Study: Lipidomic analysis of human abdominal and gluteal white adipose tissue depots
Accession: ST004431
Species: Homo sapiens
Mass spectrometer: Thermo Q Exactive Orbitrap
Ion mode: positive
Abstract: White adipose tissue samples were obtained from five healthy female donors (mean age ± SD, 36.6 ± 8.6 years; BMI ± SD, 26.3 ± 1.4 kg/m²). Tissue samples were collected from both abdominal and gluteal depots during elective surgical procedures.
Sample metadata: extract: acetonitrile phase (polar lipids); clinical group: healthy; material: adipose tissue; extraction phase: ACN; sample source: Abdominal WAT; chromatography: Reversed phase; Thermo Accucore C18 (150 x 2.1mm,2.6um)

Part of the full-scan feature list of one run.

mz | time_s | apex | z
507.1391 | 1275 | 9.2e4 | -
883.7170 | 1275 | 8.6e4 | -
263.0820 | 1275 | 5.4e4 | -
659.5154 | 1275 | 5.1e4 | -
817.7163 | 1278 | 6.1e4 | -
432.9194 | 1278 | 5.3e4 | -
363.1725 | 1278 | 4.7e4 | -
837.7375 | 1278 | 4.6e4 | -
514.8767 | 1280 | 8.6e4 | -
571.4296 | 1283 | 5.7e4 | -
836.7719 | 1286 | 5.6e5 | 1
841.7274 | 1286 | 4.7e5 | 1
312.2535 | 1286 | 5.6e4 | -
582.8638 | 1286 | 5.5e4 | -
565.8198 | 1286 | 4.3e4 | -
421.8894 | 1291 | 5.7e4 | -
311.1272 | 1294 | 5.1e4 | -
830.8081 | 1294 | 4.9e4 | -
930.8493 | 1296 | 3.2e5 | 1
928.8346 | 1296 | 2.3e5 | 1
933.7897 | 1296 | 1.8e5 | 1
975.7611 | 1296 | 7.7e4 | -
258.1366 | 1296 | 5.9e4 | -
402.8254 | 1296 | 5.4e4 | -
810.7555 | 1299 | 4.7e5 | 1
816.7139 | 1299 | 1.8e5 | -
378.9013 | 1299 | 1.1e5 | -
330.2644 | 1299 | 6.7e4 | -
283.2267 | 1299 | 6.3e4 | -
532.8832 | 1299 | 5.9e4 | -
833.2430 | 1299 | 5.6e4 | -
643.8362 | 1299 | 4.4e4 | -
358.3686 | 1302 | 5.8e4 | -
816.5703 | 1302 | 5.2e4 | -
905.8340 | 1304 | 6.0e5 | 1
949.7457 | 1304 | 2.1e5 | 1
299.2222 | 1304 | 6.5e4 | -
372.1366 | 1304 | 6.2e4 | -
687.2029 | 1304 | 6.1e4 | -
774.2752 | 1304 | 5.7e4 | -
450.3587 | 1304 | 5.1e4 | -
577.5202 | 1307 | 1.0e5 | -
629.5559 | 1307 | 6.1e4 | -
820.7398 | 1307 | 5.9e4 | -
371.8852 | 1307 | 5.5e4 | -
453.1669 | 1307 | 5.2e4 | -
675.4158 | 1307 | 4.5e4 | -
261.0927 | 1310 | 4.7e4 | -
333.3350 | 1312 | 6.5e4 | -
714.4708 | 1312 | 5.5e4 | -
370.2957 | 1315 | 5.8e4 | -
479.1074 | 1315 | 5.7e4 | -
415.1067 | 1315 | 5.7e4 | -
571.4296 | 1315 | 5.5e4 | -
432.9194 | 1318 | 6.3e4 | -
593.5995 | 1318 | 5.9e4 | -
300.2175 | 1318 | 5.1e4 | -
396.9078 | 1320 | 5.4e4 | -
538.8005 | 1320 | 5.2e4 | -
601.4724 | 1320 | 4.8e4 | -
489.8772 | 1320 | 4.7e4 | -
312.2534 | 1323 | 6.0e4 | -
542.9291 | 1326 | 5.8e4 | -
448.3516 | 1326 | 5.2e4 | -
837.7372 | 1326 | 4.9e4 | -
864.8035 | 1328 | 2.3e5 | -
703.8675 | 1328 | 5.0e4 | -
391.3419 | 1331 | 5.5e4 | -
319.2253 | 1331 | 5.4e4 | -
845.7012 | 1334 | 1.2e5 | -
575.1265 | 1334 | 5.3e4 | -
263.0821 | 1334 | 5.1e4 | -
890.8192 | 1336 | 2.4e5 | 1
895.7748 | 1336 | 2.3e5 | 1
584.5259 | 1336 | 5.9e4 | -
270.3161 | 1336 | 5.3e4 | -
699.5975 | 1336 | 5.1e4 | -
593.4427 | 1336 | 4.6e4 | -
670.5634 | 1339 | 5.2e4 | -
414.1840 | 1339 | 4.5e4 | -
843.7430 | 1342 | 1.5e5 | 1
481.2852 | 1342 | 5.4e4 | -
381.2258 | 1342 | 5.3e4 | -
643.8366 | 1342 | 4.8e4 | -
838.7878 | 1344 | 1.7e5 | 1
846.4871 | 1344 | 5.0e4 | -
869.7587 | 1347 | 2.0e5 | 1
935.8062 | 1350 | 1.8e5 | 1
865.8066 | 1350 | 1.2e5 | -
862.7520 | 1350 | 5.6e4 | -
930.8503 | 1352 | 2.3e5 | 1
392.9376 | 1352 | 4.4e4 | -
585.4779 | 1352 | 4.3e4 | -
687.4439 | 1352 | 4.1e4 | -
637.4698 | 1355 | 4.8e4 | -
833.2426 | 1355 | 4.2e4 | -
461.3282 | 1358 | 6.1e4 | -
255.1961 | 1358 | 5.9e4 | -
565.8198 | 1358 | 5.3e4 | -
363.1725 | 1358 | 4.8e4 | -
516.3918 | 1358 | 4.0e4 | -
675.4162 | 1360 | 5.6e4 | -
311.1273 | 1360 | 5.2e4 | -
464.9128 | 1360 | 4.2e4 | -
359.8595 | 1363 | 5.5e4 | -
810.7537 | 1363 | 4.6e4 | -
299.1475 | 1363 | 4.4e4 | -
571.4292 | 1366 | 5.7e4 | -
269.1753 | 1366 | 4.2e4 | -
925.7635 | 1368 | 2.5e5 | 1
932.8632 | 1368 | 9.1e4 | -
582.8636 | 1368 | 5.8e4 | -
556.9444 | 1368 | 5.5e4 | -
684.6141 | 1368 | 5.3e4 | -
450.8966 | 1368 | 5.1e4 | -
679.3686 | 1368 | 4.8e4 | -
888.7669 | 1371 | 4.8e4 | -
329.3614 | 1371 | 4.2e4 | -
376.3069 | 1374 | 5.6e4 | -
333.3352 | 1374 | 5.3e4 | -
729.5211 | 1374 | 5.2e4 | -
267.2324 | 1374 | 4.9e4 | -
886.7736 | 1379 | 7.5e4 | -
532.8830 | 1379 | 5.5e4 | -
261.0930 | 1379 | 5.3e4 | -
298.2463 | 1379 | 5.2e4 | -
497.8322 | 1379 | 5.0e4 | -
325.2005 | 1379 | 4.4e4 | -
899.7476 | 1382 | 1.8e5 | 1
974.8154 | 1382 | 5.7e4 | -
303.1398 | 1382 | 4.4e4 | -
416.3547 | 1387 | 4.9e4 | -
853.7306 | 1387 | 4.6e4 | -
357.2042 | 1387 | 4.4e4 | -
329.1598 | 1387 | 4.3e4 | -
415.1068 | 1390 | 4.7e4 | -
601.4726 | 1392 | 5.3e4 | -
703.8683 | 1392 | 4.9e4 | -
857.7588 | 1395 | 2.1e5 | 1
852.8025 | 1398 | 2.7e5 | 1
372.1670 | 1398 | 5.2e4 | -
923.8122 | 1398 | 4.8e4 | -
402.3585 | 1400 | 5.0e4 | -
326.3425 | 1400 | 4.7e4 | -
862.7524 | 1400 | 4.7e4 | -
336.2387 | 1400 | 4.3e4 | -
390.3226 | 1400 | 4.3e4 | -
898.7953 | 1403 | 5.3e4 | -
659.5154 | 1403 | 5.1e4 | -
311.2952 | 1403 | 5.1e4 | -
363.1724 | 1406 | 5.6e4 | -
615.4573 | 1406 | 4.8e4 | -
852.7309 | 1406 | 4.3e4 | -
255.1961 | 1408 | 6.7e4 | -
767.7859 | 1411 | 4.3e4 | -
816.5702 | 1414 | 4.6e4 | -
303.2901 | 1414 | 4.4e4 | -
554.4634 | 1416 | 4.1e4 | -
392.9376 | 1419 | 5.1e4 | -
633.8074 | 1419 | 4.9e4 | -
376.3069 | 1419 | 4.4e4 | -
888.7672 | 1422 | 5.1e4 | -
329.3613 | 1422 | 4.4e4 | -
260.9495 | 1422 | 4.2e4 | -
325.2376 | 1422 | 3.9e4 | -
932.8661 | 1424 | 1.0e5 | 1
937.8215 | 1424 | 7.6e4 | -
504.3215 | 1427 | 5.1e4 | -
301.2937 | 1427 | 4.2e4 | -
833.2428 | 1427 | 4.1e4 | -
550.2190 | 1432 | 5.8e4 | -
537.1676 | 1432 | 5.2e4 | -
453.1670 | 1432 | 5.0e4 | -
852.7320 | 1432 | 4.9e4 | -
550.4176 | 1432 | 4.8e4 | -
855.7423 | 1432 | 4.6e4 | -
672.7787 | 1432 | 4.4e4 | -
698.5943 | 1435 | 6.8e4 | -
341.0944 | 1435 | 5.2e4 | -
516.3910 | 1435 | 4.3e4 | -
565.8199 | 1438 | 5.4e4 | -
460.2933 | 1438 | 4.1e4 | -
532.3860 | 1438 | 4.0e4 | -
906.8529 | 1440 | 2.2e5 | 1
911.8059 | 1440 | 2.0e5 | 1
571.4295 | 1440 | 4.2e4 | -
319.2252 | 1443 | 5.2e4 | -
415.1068 | 1443 | 5.0e4 | -
358.3685 | 1446 | 5.2e4 | -
342.2644 | 1446 | 4.5e4 | -
767.7858 | 1448 | 5.1e4 | -
263.1649 | 1448 | 4.8e4 | -
703.8686 | 1448 | 4.6e4 | -
379.2533 | 1448 | 4.5e4 | -
476.3310 | 1451 | 5.4e4 | -
341.2685 | 1451 | 4.4e4 | -
392.9376 | 1454 | 4.3e4 | -
830.8086 | 1456 | 5.4e4 | -
376.3068 | 1456 | 3.9e4 | -
880.8325 | 1459 | 8.5e4 | 1
